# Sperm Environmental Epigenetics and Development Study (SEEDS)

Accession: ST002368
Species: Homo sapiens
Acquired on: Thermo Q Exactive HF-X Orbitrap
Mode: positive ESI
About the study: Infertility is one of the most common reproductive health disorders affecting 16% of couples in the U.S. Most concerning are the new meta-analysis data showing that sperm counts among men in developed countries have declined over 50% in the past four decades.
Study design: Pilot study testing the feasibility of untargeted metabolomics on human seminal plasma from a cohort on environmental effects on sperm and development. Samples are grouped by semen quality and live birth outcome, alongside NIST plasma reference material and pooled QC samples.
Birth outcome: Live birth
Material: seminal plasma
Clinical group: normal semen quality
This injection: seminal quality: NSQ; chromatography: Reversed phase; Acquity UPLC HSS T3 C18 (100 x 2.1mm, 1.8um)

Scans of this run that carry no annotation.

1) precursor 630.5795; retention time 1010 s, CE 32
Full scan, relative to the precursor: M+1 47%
{80.9477, 0.067}
{109.1019, 0.039}
{264.2686, 0.059}
{630.5850, 1.000}

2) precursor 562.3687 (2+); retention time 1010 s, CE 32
{80.9476, 0.050}
{82.9454, 0.020}
{86.3940, 0.020}
{159.8865, 0.017}
{238.1742, 0.019}
{302.8119, 0.022}
{562.3677, 1.000}
{1101.7510, 0.112}
{1102.7437, 0.049}

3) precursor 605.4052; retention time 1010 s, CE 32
{71.0857, 0.744}
{80.9478, 1.000}
{81.0695, 0.777}
{82.9445, 0.413}
{95.0855, 0.713}
{135.1178, 0.529}
{264.2643, 0.787}
{287.2085, 0.522}

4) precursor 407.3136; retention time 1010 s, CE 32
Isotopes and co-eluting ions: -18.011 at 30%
{80.9472, 0.143}
{147.1717, 0.075}
{202.8752, 0.103}
{407.3160, 1.000}

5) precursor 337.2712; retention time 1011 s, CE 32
{51.9403, 0.179}
{67.9350, 0.144}
{80.9479, 0.220}
{201.8659, 0.184}
{202.8739, 0.800}
{203.8754, 0.145}
{208.8837, 0.159}
{216.8896, 0.130}
{218.8671, 1.000}
{219.8740, 0.264}
{220.8841, 0.827}
{230.8680, 0.167}
{234.9004, 0.203}
{242.9066, 0.205}
{258.8637, 0.263}
{290.9638, 0.636}
{308.9023, 0.169}
{308.9775, 0.707}

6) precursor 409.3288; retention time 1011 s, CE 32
{50.1887, 0.211}
{60.3792, 0.188}
{69.2822, 0.239}
{80.4026, 0.237}
{80.9478, 1.000}
{102.3469, 0.223}
{169.7178, 0.218}
{372.8369, 0.240}
{377.6375, 0.231}

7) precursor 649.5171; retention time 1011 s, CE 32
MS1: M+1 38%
{80.9478, 0.026}
{83.0056, 0.016}
{649.5205, 1.000}

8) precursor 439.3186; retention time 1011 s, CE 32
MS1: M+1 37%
{80.9477, 0.023}
{184.0741, 0.011}
{439.3201, 1.000}

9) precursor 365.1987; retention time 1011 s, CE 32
{80.9482, 0.149}
{82.9453, 0.052}
{138.0556, 0.058}
{158.9644, 0.039}
{184.8643, 0.038}
{185.0102, 0.041}
{189.0062, 0.054}
{200.8608, 0.053}
{202.8734, 0.299}
{203.8792, 0.061}
{218.8680, 0.539}
{218.9102, 0.048}
{219.8709, 0.051}
{220.8851, 0.224}
{318.9240, 0.216}
{336.9315, 1.000}
{337.9359, 0.088}
{365.1974, 0.148}

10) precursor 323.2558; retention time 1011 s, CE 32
{72.9373, 0.310}
{84.9377, 0.216}
{102.9485, 0.126}
{190.8728, 0.447}
{191.8811, 0.168}
{206.8679, 0.237}
{208.8836, 1.000}
{209.8868, 0.135}
{218.8637, 0.132}
{220.8838, 0.152}
{224.8786, 0.193}
{226.8920, 0.115}
{236.8783, 0.115}
{248.8742, 0.113}
{290.9204, 0.152}
{308.9359, 0.799}
{309.9361, 0.115}
{323.2512, 0.105}

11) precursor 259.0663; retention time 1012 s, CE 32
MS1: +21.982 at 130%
{80.9482, 0.068}
{82.9449, 0.070}
{167.0185, 0.102}
{170.1190, 0.046}
{183.0157, 0.068}
{185.0294, 0.290}
{197.0288, 0.112}
{201.0242, 0.060}
{201.8645, 0.052}
{213.0234, 0.037}
{215.0404, 0.957}
{218.8706, 0.077}
{219.8758, 0.100}
{227.0505, 0.080}
{231.0385, 0.057}
{245.0507, 1.000}
{245.1082, 0.043}

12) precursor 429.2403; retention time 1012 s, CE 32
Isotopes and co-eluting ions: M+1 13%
{80.9481, 0.203}
{91.0572, 0.102}
{126.9266, 0.070}
{149.0457, 0.085}
{155.0316, 0.308}
{173.0426, 1.000}
{263.0537, 0.101}
{285.1699, 0.424}
{302.7890, 0.091}
{359.0260, 0.208}
{397.2930, 0.794}
{429.2395, 0.323}

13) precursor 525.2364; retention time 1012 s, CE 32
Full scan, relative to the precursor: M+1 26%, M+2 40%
{105.0337, 0.494}
{145.0168, 0.063}
{159.0320, 0.052}
{168.9790, 0.055}
{184.0729, 0.068}
{196.9738, 0.168}
{222.9538, 0.192}
{224.9692, 0.198}
{240.9636, 0.181}
{242.9803, 0.186}
{249.0425, 0.093}
{263.0581, 0.091}
{268.9591, 1.000}
{286.9696, 0.314}
{300.9856, 0.055}
{381.0844, 0.277}
{399.0980, 0.060}
{493.2040, 0.065}

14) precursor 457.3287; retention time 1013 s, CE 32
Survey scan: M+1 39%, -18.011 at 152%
{63.0963, 0.364}
{80.9477, 1.000}
{105.0332, 0.473}
{399.2239, 0.399}

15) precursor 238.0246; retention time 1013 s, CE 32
{64.9772, 0.268}
{71.0488, 0.271}
{131.9969, 0.245}
{133.9757, 0.225}
{149.0581, 0.374}
{149.9705, 0.260}
{151.9868, 0.239}
{175.9994, 0.278}
{178.0095, 0.214}
{190.0001, 0.199}
{196.9198, 0.212}
{197.9275, 0.280}
{205.9964, 0.484}
{208.0155, 0.208}
{208.0684, 0.206}
{210.0276, 0.589}
{224.0100, 0.210}
{224.0602, 1.000}

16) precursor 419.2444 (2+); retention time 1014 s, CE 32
{71.0858, 0.492}
{80.9479, 0.327}
{85.1013, 0.418}
{107.0498, 0.711}
{117.0728, 0.145}
{149.0237, 1.000}
{202.8778, 0.133}
{292.6591, 0.159}
{657.3422, 0.158}

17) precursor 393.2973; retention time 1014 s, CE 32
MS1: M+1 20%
{281.1722, 0.029}
{393.2979, 1.000}

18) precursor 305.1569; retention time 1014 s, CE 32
{51.9404, 0.037}
{67.9351, 0.066}
{84.9372, 0.022}
{201.8661, 0.079}
{202.8730, 0.195}
{203.8797, 0.064}
{216.8891, 0.032}
{218.8683, 0.256}
{219.8748, 0.095}
{220.8840, 0.295}
{221.8859, 0.029}
{230.8663, 0.023}
{232.8825, 0.017}
{234.8995, 0.049}
{242.9063, 0.038}
{277.8522, 0.023}
{290.9626, 0.079}
{305.1578, 1.000}

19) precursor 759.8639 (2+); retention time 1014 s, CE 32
{184.0735, 0.658}
{299.0624, 0.092}
{300.0624, 0.073}
{397.9015, 0.071}
{405.8716, 0.142}
{435.9246, 0.096}
{439.9161, 0.382}
{440.9172, 0.076}
{453.9282, 0.096}
{584.9014, 0.099}
{596.8998, 0.193}
{598.8925, 1.000}
{599.8939, 0.315}
{600.8965, 0.100}
{612.8867, 0.072}
{757.8638, 0.215}
{759.8699, 0.098}
{920.8368, 0.098}

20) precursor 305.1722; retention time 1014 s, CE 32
{51.9404, 0.144}
{67.9352, 0.185}
{84.9375, 0.059}
{201.8647, 0.255}
{202.8734, 0.571}
{203.8792, 0.198}
{216.8895, 0.129}
{218.8682, 0.749}
{219.8749, 0.258}
{220.8836, 1.000}
{221.8855, 0.103}
{230.8663, 0.090}
{232.8820, 0.057}
{234.8992, 0.148}
{242.9045, 0.129}
{276.8535, 0.062}
{277.8527, 0.063}
{290.9622, 0.258}

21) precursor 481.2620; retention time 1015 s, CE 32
{80.9476, 0.150}
{82.9445, 0.051}
{90.0915, 0.027}
{90.9760, 0.028}
{305.1458, 0.026}
{481.2575, 1.000}

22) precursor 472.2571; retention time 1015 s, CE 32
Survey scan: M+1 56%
{80.9477, 1.000}
{385.9530, 0.248}
{443.9185, 0.371}
{449.1708, 0.321}

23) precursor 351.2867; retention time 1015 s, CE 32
{67.9351, 0.116}
{80.9477, 0.188}
{201.8644, 0.128}
{202.8734, 0.689}
{203.8759, 0.169}
{216.8894, 0.102}
{218.8679, 0.658}
{219.8718, 0.175}
{220.8838, 0.706}
{221.8830, 0.102}
{234.8992, 0.112}
{258.8639, 0.111}
{274.9770, 0.156}
{304.9426, 0.757}
{322.9555, 1.000}
{323.9554, 0.129}
{340.9604, 0.102}
{351.2859, 0.534}

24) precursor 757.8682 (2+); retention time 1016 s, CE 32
{184.0732, 0.271}
{291.8080, 0.162}
{299.0621, 0.195}
{397.9051, 0.132}
{405.8750, 0.190}
{435.9222, 0.163}
{439.9139, 0.345}
{453.9266, 0.233}
{568.8818, 0.160}
{584.9040, 0.141}
{594.8927, 0.305}
{596.8969, 0.292}
{598.8953, 1.000}
{599.8898, 0.214}
{612.8931, 0.376}
{757.8659, 0.888}
{916.8267, 0.285}
{917.8365, 0.171}

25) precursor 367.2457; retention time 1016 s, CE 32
{80.9483, 0.107}
{82.9453, 0.077}
{220.8667, 0.076}
{302.8087, 0.044}
{320.9304, 0.052}
{338.9346, 0.149}
{367.2419, 1.000}

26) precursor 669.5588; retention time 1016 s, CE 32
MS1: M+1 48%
{80.9485, 0.060}
{301.2142, 0.370}
{362.7485, 0.052}
{535.2372, 0.057}
{669.5664, 1.000}

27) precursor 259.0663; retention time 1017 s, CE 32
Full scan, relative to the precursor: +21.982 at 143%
{67.9349, 0.040}
{80.9477, 0.065}
{82.9444, 0.069}
{167.0199, 0.078}
{170.1181, 0.041}
{183.0140, 0.052}
{185.0297, 0.304}
{197.0302, 0.122}
{201.0265, 0.066}
{201.8657, 0.063}
{213.0249, 0.046}
{215.0403, 0.963}
{215.0875, 0.039}
{218.8689, 0.117}
{219.8763, 0.133}
{220.8849, 0.034}
{227.0486, 0.093}
{245.0508, 1.000}

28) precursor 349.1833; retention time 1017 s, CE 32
{80.9474, 0.015}
{82.9438, 0.011}
{115.0757, 0.008}
{139.0155, 0.016}
{200.8790, 0.027}
{216.8728, 0.021}
{218.8906, 0.021}
{268.9916, 0.012}
{272.9812, 0.094}
{302.9464, 0.032}
{320.9559, 0.037}
{349.1826, 1.000}

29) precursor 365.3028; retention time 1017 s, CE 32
{80.9479, 0.114}
{82.9452, 0.042}
{138.0556, 0.074}
{158.9627, 0.044}
{168.0671, 0.036}
{184.8629, 0.045}
{200.8582, 0.053}
{202.8730, 0.284}
{203.8757, 0.076}
{218.8678, 0.520}
{219.8714, 0.114}
{220.8818, 0.208}
{221.8863, 0.040}
{300.9073, 0.040}
{318.9197, 0.209}
{336.9311, 1.000}
{337.9337, 0.152}
{365.3018, 0.431}

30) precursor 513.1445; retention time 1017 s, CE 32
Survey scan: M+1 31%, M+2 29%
{57.0129, 0.020}
{80.9475, 0.048}
{113.9391, 0.021}
{513.1428, 1.000}

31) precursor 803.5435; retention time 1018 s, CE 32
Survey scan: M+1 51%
{80.9485, 0.068}
{86.0966, 0.094}
{124.9998, 0.057}
{184.0737, 1.000}
{185.0773, 0.141}
{299.9624, 0.059}
{527.1337, 0.054}
{559.8721, 0.053}

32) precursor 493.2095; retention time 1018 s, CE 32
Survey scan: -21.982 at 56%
{80.9477, 1.000}
{82.9450, 0.376}
{105.0337, 0.505}
{189.1903, 0.317}
{216.0390, 0.402}
{268.9604, 0.868}

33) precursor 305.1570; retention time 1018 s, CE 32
{51.9403, 0.042}
{67.9350, 0.081}
{84.9380, 0.028}
{201.8657, 0.096}
{202.8733, 0.209}
{203.8807, 0.061}
{216.8902, 0.030}
{217.8604, 0.027}
{218.8684, 0.269}
{219.8747, 0.096}
{220.8840, 0.328}
{221.8849, 0.025}
{230.8672, 0.029}
{234.8995, 0.050}
{242.9045, 0.038}
{277.8508, 0.022}
{290.9624, 0.086}
{305.1582, 1.000}

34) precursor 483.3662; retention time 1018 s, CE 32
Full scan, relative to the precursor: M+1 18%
{80.9480, 0.028}
{82.9445, 0.013}
{244.7980, 0.009}
{302.7965, 0.014}
{483.3672, 1.000}

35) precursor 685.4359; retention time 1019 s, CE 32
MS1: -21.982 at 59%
{80.9481, 0.021}
{132.1629, 0.011}
{564.2623, 0.011}
{610.5975, 0.012}
{685.4356, 1.000}

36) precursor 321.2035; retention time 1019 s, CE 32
{72.9368, 0.051}
{80.9481, 0.082}
{187.8755, 0.047}
{188.8778, 0.150}
{202.8817, 0.054}
{203.8750, 0.062}
{204.8720, 0.214}
{206.8867, 0.202}
{219.8678, 0.065}
{220.8666, 0.096}
{221.8807, 0.078}
{222.8834, 0.237}
{234.8844, 0.050}
{288.9281, 0.055}
{289.1877, 0.088}
{292.9462, 0.061}
{306.9403, 0.291}
{321.2052, 1.000}

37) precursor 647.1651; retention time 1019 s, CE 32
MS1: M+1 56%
{71.9021, 0.030}
{80.9480, 0.019}
{93.9041, 0.012}
{264.2671, 0.069}
{291.8757, 0.016}
{647.1665, 1.000}

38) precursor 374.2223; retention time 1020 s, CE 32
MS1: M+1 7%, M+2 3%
{129.9826, 0.066}
{147.9568, 0.081}
{154.0191, 0.075}
{155.9619, 0.146}
{168.0352, 0.096}
{171.9942, 0.161}
{174.9891, 0.076}
{175.9883, 0.121}
{182.0502, 0.078}
{186.0095, 0.161}
{190.0038, 0.317}
{200.0256, 0.121}
{204.0209, 0.105}
{338.1651, 0.199}
{340.1811, 0.178}
{342.1967, 0.667}
{360.2071, 1.000}
{374.2204, 0.187}

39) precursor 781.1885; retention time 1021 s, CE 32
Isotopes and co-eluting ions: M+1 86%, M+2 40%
{118.1231, 0.099}
{151.1139, 0.052}
{576.8947, 0.067}
{781.1880, 1.000}

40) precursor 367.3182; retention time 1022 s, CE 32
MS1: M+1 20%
{52.0261, 0.019}
{80.9478, 0.061}
{81.0701, 0.024}
{82.9446, 0.021}
{302.8066, 0.022}
{320.9232, 0.026}
{335.1731, 0.041}
{338.9299, 0.079}
{367.3180, 1.000}

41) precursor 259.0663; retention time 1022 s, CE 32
{57.0703, 0.040}
{67.9350, 0.045}
{80.9482, 0.040}
{82.9450, 0.048}
{167.0190, 0.111}
{183.0157, 0.067}
{185.0298, 0.293}
{197.0294, 0.154}
{201.0254, 0.077}
{201.8669, 0.070}
{203.1056, 0.087}
{213.0264, 0.054}
{215.0401, 1.000}
{218.8685, 0.118}
{219.8744, 0.126}
{227.0491, 0.078}
{231.0380, 0.051}
{245.0506, 0.985}

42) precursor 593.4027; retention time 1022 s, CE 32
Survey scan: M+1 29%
{65.9297, 0.039}
{80.9481, 0.034}
{142.1320, 0.027}
{302.7900, 0.037}
{305.7293, 0.032}
{481.2810, 0.066}
{492.1746, 0.050}
{593.4024, 1.000}

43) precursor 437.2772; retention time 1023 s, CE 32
{80.9479, 0.582}
{203.8822, 0.590}
{291.8915, 0.422}
{325.9177, 0.436}
{341.2005, 0.755}
{359.2083, 1.000}

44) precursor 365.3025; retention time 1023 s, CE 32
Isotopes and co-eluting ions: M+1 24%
{80.9480, 0.060}
{82.9451, 0.017}
{84.9380, 0.020}
{138.0548, 0.056}
{200.8581, 0.027}
{202.8734, 0.147}
{216.8892, 0.021}
{218.8684, 0.259}
{219.8718, 0.041}
{220.8836, 0.115}
{230.8684, 0.025}
{302.7836, 0.020}
{318.9198, 0.089}
{319.9225, 0.019}
{336.9309, 0.478}
{337.9325, 0.087}
{350.9451, 0.017}
{365.3027, 1.000}

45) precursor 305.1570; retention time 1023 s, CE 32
{51.9402, 0.048}
{67.9350, 0.075}
{84.9374, 0.026}
{201.8651, 0.089}
{202.8733, 0.210}
{203.8795, 0.067}
{216.8895, 0.035}
{217.8611, 0.022}
{218.8683, 0.267}
{219.8747, 0.089}
{220.8836, 0.328}
{221.8854, 0.030}
{230.8670, 0.027}
{232.8840, 0.022}
{234.8999, 0.057}
{242.9050, 0.047}
{290.9607, 0.090}
{305.1577, 1.000}

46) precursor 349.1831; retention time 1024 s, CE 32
{80.9479, 0.008}
{82.9439, 0.008}
{139.0152, 0.012}
{152.9378, 0.008}
{157.0123, 0.009}
{196.9741, 0.010}
{200.8777, 0.031}
{216.8726, 0.019}
{217.8775, 0.008}
{218.8883, 0.029}
{268.9910, 0.009}
{272.9810, 0.085}
{302.8022, 0.014}
{302.9463, 0.022}
{320.9599, 0.039}
{349.1826, 1.000}

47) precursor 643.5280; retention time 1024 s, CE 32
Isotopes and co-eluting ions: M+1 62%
{51.9038, 0.020}
{100.9268, 0.027}
{300.1376, 0.022}
{643.5327, 1.000}

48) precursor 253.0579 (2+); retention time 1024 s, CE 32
{57.0702, 0.093}
{74.9377, 0.234}
{80.9476, 0.051}
{81.0696, 0.051}
{87.0803, 0.415}
{97.1017, 0.054}
{98.9842, 0.354}
{141.0537, 0.322}
{163.0076, 0.061}
{175.0062, 0.099}
{179.1076, 0.126}
{197.1171, 1.000}
{197.1556, 0.071}
{207.0193, 0.088}
{210.8838, 0.284}
{211.8842, 0.109}
{221.1168, 0.101}
{228.8958, 0.134}

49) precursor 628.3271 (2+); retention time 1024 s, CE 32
{126.0551, 0.341}
{138.0552, 0.308}
{144.0657, 0.269}
{168.0651, 0.146}
{186.0761, 0.381}
{204.0867, 0.527}
{261.0030, 0.098}
{264.2684, 1.000}
{265.2722, 0.176}
{279.0017, 0.236}
{280.0003, 0.183}
{282.2775, 0.092}
{333.0248, 0.147}
{381.0328, 0.112}
{492.4780, 0.171}
{816.5810, 0.118}
{890.5183, 0.133}
{891.5177, 0.115}

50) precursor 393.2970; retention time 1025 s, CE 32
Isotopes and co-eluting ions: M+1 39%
{80.9489, 0.017}
{149.0614, 0.017}
{150.0277, 0.020}
{158.0119, 0.030}
{170.0105, 0.049}
{174.0052, 0.036}
{181.0520, 0.014}
{184.0265, 0.062}
{188.0212, 0.041}
{197.9314, 0.015}
{198.0417, 0.042}
{202.0396, 0.027}
{226.0733, 0.016}
{281.1713, 0.021}
{393.3027, 1.000}

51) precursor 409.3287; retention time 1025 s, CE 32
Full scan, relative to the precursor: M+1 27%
{409.0735, 0.006}
{409.3289, 1.000}

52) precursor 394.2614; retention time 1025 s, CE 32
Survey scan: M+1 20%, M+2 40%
{155.9956, 0.359}
{158.0115, 0.510}
{170.0113, 0.912}
{172.0269, 0.366}
{174.0062, 0.744}
{181.0530, 0.190}
{184.0276, 1.000}
{186.0434, 0.191}
{188.0216, 0.712}
{198.0433, 0.552}
{202.0375, 0.337}
{212.0584, 0.260}
{226.0739, 0.164}
{240.0898, 0.268}
{254.1048, 0.287}
{282.1365, 0.188}
{296.1526, 0.270}
{394.2619, 0.839}

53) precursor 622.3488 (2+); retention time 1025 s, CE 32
{115.4440, 0.026}
{251.5034, 0.023}
{264.2681, 0.035}
{327.7910, 0.030}
{388.1161, 0.042}
{589.6066, 0.031}
{622.3452, 1.000}
{694.5238, 0.055}
{856.5798, 0.148}
{857.5784, 0.048}
{1221.7076, 0.376}
{1222.6785, 0.211}

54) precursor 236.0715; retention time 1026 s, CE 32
{51.9403, 0.223}
{75.9355, 0.145}
{80.9482, 0.167}
{82.9450, 0.173}
{83.9300, 0.306}
{107.9616, 1.000}
{108.9593, 0.259}
{119.9510, 0.258}
{125.9716, 0.456}
{127.9684, 0.181}
{130.9438, 0.268}
{174.0063, 0.960}
{175.9977, 0.205}
{176.0234, 0.351}
{189.9550, 0.165}
{207.9677, 0.313}
{208.0416, 0.143}
{221.9546, 0.134}

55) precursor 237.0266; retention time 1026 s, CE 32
{71.0493, 0.209}
{73.0470, 0.185}
{76.9324, 0.087}
{82.9443, 0.131}
{93.9356, 0.072}
{106.9433, 0.327}
{107.0507, 0.094}
{108.9593, 0.689}
{122.9743, 0.072}
{126.9691, 0.074}
{148.9738, 0.098}
{150.9889, 0.125}
{161.0100, 0.080}
{191.0189, 0.132}
{207.0677, 0.173}
{209.0295, 0.134}
{222.9501, 0.106}
{223.0635, 1.000}

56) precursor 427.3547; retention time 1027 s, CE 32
{76.9515, 0.426}
{80.9472, 0.799}
{155.1450, 0.414}
{220.8367, 0.440}
{263.9580, 0.456}
{301.1393, 0.590}
{413.2658, 1.000}

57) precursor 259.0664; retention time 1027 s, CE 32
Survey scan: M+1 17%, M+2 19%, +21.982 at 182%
{67.9350, 0.052}
{80.9479, 0.055}
{82.9454, 0.051}
{167.0188, 0.108}
{170.1186, 0.038}
{183.0167, 0.058}
{185.0294, 0.317}
{197.0297, 0.152}
{201.0256, 0.098}
{201.8660, 0.075}
{213.0259, 0.052}
{215.0403, 1.000}
{218.8695, 0.101}
{219.8744, 0.165}
{220.8843, 0.030}
{227.0487, 0.086}
{231.0385, 0.058}
{245.0507, 0.961}

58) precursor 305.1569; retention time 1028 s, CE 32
{51.9403, 0.048}
{67.9350, 0.068}
{84.9376, 0.028}
{201.8659, 0.085}
{202.8732, 0.212}
{203.8799, 0.065}
{216.8883, 0.044}
{217.8583, 0.027}
{218.8681, 0.254}
{219.8750, 0.086}
{220.8839, 0.340}
{221.8861, 0.033}
{230.8658, 0.026}
{234.8991, 0.054}
{242.9061, 0.039}
{277.8518, 0.024}
{290.9627, 0.097}
{305.1579, 1.000}

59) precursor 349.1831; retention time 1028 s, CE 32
{65.0298, 0.008}
{80.9474, 0.015}
{90.9770, 0.009}
{96.9099, 0.008}
{139.0143, 0.019}
{200.8780, 0.033}
{216.8739, 0.022}
{218.8882, 0.025}
{272.9811, 0.082}
{302.8033, 0.012}
{302.9458, 0.030}
{320.9525, 0.034}
{349.1825, 1.000}

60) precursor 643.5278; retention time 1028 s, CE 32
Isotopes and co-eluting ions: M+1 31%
{68.8952, 0.025}
{133.0866, 0.027}
{186.0796, 0.028}
{262.2509, 0.065}
{643.5369, 1.000}
